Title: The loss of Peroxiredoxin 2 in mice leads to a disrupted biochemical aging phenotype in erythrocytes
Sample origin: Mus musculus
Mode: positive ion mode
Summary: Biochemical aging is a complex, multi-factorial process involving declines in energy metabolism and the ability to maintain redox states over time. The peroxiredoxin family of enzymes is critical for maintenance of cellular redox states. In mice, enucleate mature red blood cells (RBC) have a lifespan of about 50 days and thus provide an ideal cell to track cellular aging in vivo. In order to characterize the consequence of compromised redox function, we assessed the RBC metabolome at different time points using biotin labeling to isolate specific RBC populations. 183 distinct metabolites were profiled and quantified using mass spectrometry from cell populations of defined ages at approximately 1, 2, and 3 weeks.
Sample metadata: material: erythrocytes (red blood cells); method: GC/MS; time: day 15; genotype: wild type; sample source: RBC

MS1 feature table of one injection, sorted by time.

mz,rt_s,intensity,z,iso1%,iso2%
145.6,275,6.5e4,-,-,-
129.2,275,9.7e4,-,-,-
78.1,275,6.6e4,-,-,-
145.2,276,7.0e4,-,-,-
190.8,277,1.0e5,-,-,-
206.4,277,7.8e4,-,-,-
149.1,277,8.8e4,-,-,-
170.1,277,7.5e4,-,-,-
96.1,277,6.0e4,-,-,-
267.2,278,6.7e4,-,-,-
191.2,278,1.4e5,-,-,-
209.1,278,6.9e4,-,-,-
190.2,279,9.0e4,-,-,-
163.1,279,1.6e5,-,-,-
133.1,279,1.3e5,-,-,-
167.2,279,7.3e4,-,-,-
164.1,279,6.6e4,-,-,-
89.0,280,6.2e4,-,-,-
281.1,280,1.3e5,-,-,-
221.1,280,6.9e4,-,-,-
206.6,281,1.3e5,-,-,-
169.6,281,6.9e4,-,-,-
189.1,282,1.8e5,-,-,-
71.2,282,1.7e5,-,-,-
142.2,282,1.6e5,-,-,-
146.0,282,1.6e5,-,-,-
116.0,282,1.5e5,-,-,-
187.4,282,8.9e4,-,-,-
116.9,282,8.1e4,-,-,-
96.2,282,8.0e4,-,-,-
102.1,282,6.0e4,-,-,-
141.7,282,2.3e5,-,-,-
101.1,282,2.0e5,-,-,-
57.2,282,1.1e5,-,-,-
204.2,282,1.1e5,-,-,-
61.1,282,9.5e4,-,-,-
103.1,282,6.9e4,-,-,-
110.9,284,1.1e5,-,-,-
206.3,284,8.1e4,-,-,-
266.6,284,6.1e4,-,-,-
